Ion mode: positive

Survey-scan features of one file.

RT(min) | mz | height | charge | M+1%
3.16 | 530.875 | 2.1e3 | 3 | 81
3.16 | 217.107 | 6.0e3 | - | -
3.16 | 572.831 | 4.1e3 | 2 | 51
3.16 | 271.916 | 2.6e3 | - | -
3.16 | 439.701 | 2.3e3 | 2 | 39
3.16 | 249.918 | 2.1e3 | - | -
3.17 | 541.242 | 3.2e3 | 3 | 92
3.17 | 301.076 | 2.6e3 | - | -
3.17 | 875.012 | 2.3e3 | - | -
3.17 | 616.307 | 2.0e3 | - | -
3.17 | 204.105 | 5.5e3 | - | -
3.17 | 495.602 | 2.7e3 | 3 | 79
3.17 | 145.001 | 2.3e3 | - | -
3.17 | 258.130 | 2.1e3 | - | -
3.18 | 565.291 | 2.4e3 | 3 | 72
3.18 | 241.105 | 2.0e3 | - | -
3.18 | 195.962 | 2.0e3 | - | -
3.19 | 863.408 | 3.8e3 | - | -
3.19 | 464.286 | 2.2e3 | 2 | 63
3.19 | 443.261 | 1.9e3 | - | -
3.19 | 477.305 | 5.7e3 | 2 | 58
3.19 | 863.611 | 4.4e3 | - | -
3.19 | 505.297 | 3.9e3 | 3 | 86
3.19 | 863.814 | 3.4e3 | - | -
3.20 | 600.321 | 2.7e3 | 3 | 92
3.20 | 256.954 | 2.7e3 | - | -
3.20 | 271.920 | 2.6e3 | - | -
3.20 | 837.997 | 2.5e3 | - | -
3.20 | 838.204 | 2.4e3 | - | -
3.20 | 230.889 | 2.1e3 | - | -
3.21 | 188.068 | 2.4e3 | - | -
3.21 | 837.791 | 2.4e3 | - | -
3.22 | 503.536 | 5.0e3 | 2 | 55
3.22 | 579.312 | 5.0e3 | 2 | 55
3.22 | 271.117 | 5.0e3 | - | -
3.22 | 503.785 | 4.8e3 | - | -
3.22 | 219.896 | 2.6e3 | - | -
3.22 | 671.044 | 2.6e3 | 3 | 106
3.22 | 452.221 | 2.2e3 | - | -
3.22 | 548.793 | 3.9e3 | 2 | 71
3.22 | 504.036 | 3.2e3 | - | -
3.22 | 452.226 | 2.4e3 | - | -
3.22 | 245.914 | 2.2e3 | - | -
3.23 | 553.674 | 3.8e3 | - | -
3.23 | 553.874 | 3.7e3 | - | -
3.23 | 553.474 | 2.4e3 | - | -
3.23 | 855.015 | 2.0e3 | - | -
3.24 | 282.903 | 3.4e3 | - | -
3.24 | 691.839 | 2.6e3 | 2 | 66
3.24 | 691.590 | 2.1e3 | 2 | 108
3.24 | 843.203 | 3.1e3 | - | -
3.24 | 843.605 | 2.9e3 | - | -
3.24 | 271.913 | 2.5e3 | - | -
3.24 | 576.322 | 2.4e3 | - | -
3.24 | 843.804 | 2.3e3 | - | -
3.25 | 843.408 | 3.9e3 | - | -
3.25 | 671.843 | 4.1e3 | 2 | 73
3.25 | 674.345 | 2.7e3 | 1 | 39
3.25 | 674.539 | 2.6e3 | - | -
3.26 | 472.021 | 1.0e4 | 1 | 19
3.26 | 411.004 | 6.3e3 | 1 | 17
3.26 | 367.041 | 5.8e3 | - | -
3.26 | 652.342 | 3.1e3 | 3 | 107
3.26 | 445.088 | 3.0e3 | - | -
3.26 | 464.026 | 2.2e3 | - | -
3.26 | 200.038 | 2.2e3 | - | -
3.26 | 595.964 | 2.1e3 | - | -
3.26 | 633.336 | 7.2e3 | 2 | 52
3.26 | 641.320 | 6.2e3 | 2 | 62
3.26 | 427.883 | 4.8e3 | 3 | 66
3.26 | 446.013 | 2.4e3 | - | -
3.27 | 259.203 | 1.1e4 | - | -
3.27 | 389.026 | 1.9e3 | - | -
3.27 | 245.917 | 1.9e3 | - | -
3.27 | 718.028 | 2.4e3 | 3 | 116
3.28 | 676.597 | 1.0e4 | 2 | 45
3.28 | 676.346 | 6.5e3 | 2 | 121
3.28 | 278.027 | 2.0e3 | - | -
3.28 | 686.082 | 2.0e3 | 2 | 45
3.28 | 553.782 | 4.1e3 | 2 | 39
3.28 | 901.452 | 2.1e3 | 3 | 140
3.29 | 677.336 | 2.7e3 | 1 | 50
3.29 | 737.704 | 2.1e3 | 3 | 101
3.30 | 641.810 | 3.1e3 | 2 | 69
3.30 | 553.531 | 3.1e3 | 2 | 75
3.30 | 548.310 | 2.3e3 | - | -
3.30 | 581.284 | 2.2e3 | 2 | 69
3.30 | 671.369 | 2.0e3 | 3 | 107
3.30 | 203.063 | 7.3e3 | - | -
3.30 | 257.979 | 6.5e3 | - | -
3.30 | 315.076 | 3.8e3 | - | -
3.30 | 631.337 | 2.7e3 | - | -
3.30 | 300.116 | 2.6e3 | - | -
3.30 | 245.914 | 2.2e3 | - | -
3.30 | 677.826 | 2.2e3 | 2 | 61
3.31 | 406.651 | 3.4e3 | 2 | 39
3.31 | 118.122 | 5.5e3 | - | -
3.31 | 692.872 | 3.1e3 | 2 | 81
3.31 | 741.707 | 2.6e3 | 3 | 128
3.31 | 471.943 | 2.3e3 | 3 | 101
3.31 | 736.385 | 2.3e3 | 2 | 76
3.32 | 703.570 | 1.9e3 | 1 | 67
3.33 | 185.115 | 8.9e3 | - | -
3.33 | 869.812 | 3.9e3 | - | -
3.33 | 369.146 | 3.5e3 | - | -
3.33 | 725.015 | 3.4e3 | 3 | 76
3.33 | 575.986 | 3.4e3 | 3 | 96
3.33 | 869.615 | 3.1e3 | - | -
3.33 | 870.213 | 2.5e3 | - | -
3.33 | 271.920 | 2.4e3 | - | -
3.33 | 666.858 | 2.3e3 | 2 | 62
3.33 | 341.129 | 1.9e3 | - | -
3.33 | 591.644 | 6.9e3 | 3 | 73
3.33 | 939.737 | 6.8e3 | - | -
3.33 | 987.726 | 3.8e3 | - | -
3.33 | 987.478 | 3.8e3 | 2 | 76
3.33 | 870.016 | 3.6e3 | - | -
3.33 | 988.222 | 2.2e3 | - | -
3.33 | 236.073 | 2.1e3 | - | -
3.33 | 743.394 | 2.1e3 | 3 | 98
3.33 | 848.165 | 2.1e3 | - | -
3.33 | 857.372 | 2.0e3 | - | -
3.33 | 944.287 | 2.0e3 | - | -
3.34 | 705.474 | 9.7e3 | - | -
3.34 | 627.311 | 2.9e3 | 1 | 35
3.34 | 724.849 | 2.7e3 | 3 | 119
3.34 | 779.704 | 2.6e3 | - | -
3.34 | 604.293 | 1.9e3 | 3 | 137
3.34 | 846.270 | 1.1e4 | - | -
3.34 | 939.629 | 4.9e3 | - | -
3.34 | 849.763 | 3.0e3 | - | -
3.34 | 772.693 | 2.7e3 | - | -
3.34 | 764.165 | 2.4e3 | - | -
3.34 | 703.578 | 1.9e3 | - | -
3.35 | 858.411 | 1.0e4 | - | -
3.35 | 939.847 | 8.9e3 | - | -
3.35 | 715.510 | 8.6e3 | 2 | 44
3.35 | 858.207 | 7.8e3 | 1 | 25
3.35 | 715.343 | 7.3e3 | 3 | 99
3.35 | 858.816 | 5.6e3 | - | -
3.35 | 715.846 | 5.4e3 | - | -
3.35 | 769.701 | 3.8e3 | - | -
3.35 | 859.009 | 3.2e3 | - | -
3.35 | 715.174 | 3.0e3 | 1 | 50
3.35 | 865.994 | 2.3e3 | - | -
3.35 | 203.032 | 2.3e3 | - | -
3.35 | 762.378 | 2.1e3 | 2 | 75
3.35 | 866.196 | 2.1e3 | - | -
3.35 | 865.800 | 2.0e3 | - | -
3.35 | 858.609 | 8.4e3 | - | -
3.35 | 651.362 | 2.9e3 | - | -
3.35 | 764.399 | 2.6e3 | - | -
3.35 | 870.420 | 2.4e3 | - | -
3.35 | 849.865 | 2.1e3 | - | -
3.35 | 846.570 | 2.1e3 | - | -
3.36 | 940.407 | 3.0e3 | - | -
3.36 | 943.950 | 2.4e3 | - | -
3.36 | 849.972 | 2.3e3 | - | -
3.36 | 832.395 | 2.3e3 | 1 | 81
3.36 | 827.843 | 2.0e3 | - | -
3.36 | 939.957 | 9.1e3 | - | -
3.36 | 536.281 | 6.7e3 | 2 | 59
3.36 | 832.798 | 5.4e3 | - | -
3.36 | 940.294 | 4.9e3 | - | -
3.36 | 832.598 | 4.6e3 | - | -
3.36 | 678.848 | 4.1e3 | 2 | 70
3.36 | 694.169 | 3.9e3 | 3 | 65
3.36 | 833.197 | 3.4e3 | - | -
3.36 | 694.004 | 3.0e3 | 3 | 123
3.36 | 219.899 | 2.3e3 | - | -
3.36 | 857.470 | 2.0e3 | - | -
3.37 | 832.997 | 4.5e3 | - | -
3.37 | 724.659 | 2.3e3 | 3 | 128
3.37 | 249.915 | 2.2e3 | - | -
3.37 | 594.545 | 3.7e3 | 2 | 43
3.37 | 628.598 | 2.3e3 | 3 | 85
3.37 | 961.363 | 2.2e3 | 2 | 83
3.37 | 258.133 | 2.1e3 | - | -
3.38 | 940.062 | 8.5e3 | - | -
3.38 | 940.185 | 7.0e3 | - | -
3.38 | 641.249 | 5.7e3 | 3 | 87
3.38 | 692.817 | 5.2e3 | 2 | 68
3.38 | 474.860 | 3.6e3 | 3 | 71
3.38 | 257.135 | 3.2e3 | - | -
3.38 | 711.789 | 3.2e3 | 1 | 53
3.38 | 594.294 | 3.0e3 | 2 | 92
3.38 | 944.391 | 1.9e3 | - | -
3.39 | 341.129 | 2.9e3 | - | -
3.39 | 998.688 | 6.7e3 | - | -
3.39 | 726.913 | 4.3e3 | 2 | 52
3.39 | 726.662 | 3.1e3 | 2 | 132
3.39 | 991.315 | 2.3e3 | - | -
3.40 | 998.819 | 4.9e3 | - | -
3.41 | 999.003 | 3.3e3 | - | -
3.41 | 809.911 | 2.0e3 | 2 | 100
3.41 | 584.351 | 2.0e3 | 3 | 92
3.42 | 236.999 | 3.0e3 | - | -
3.42 | 744.672 | 2.1e3 | - | -
3.42 | 991.184 | 2.0e3 | - | -
3.42 | 118.064 | 5.6e3 | - | -
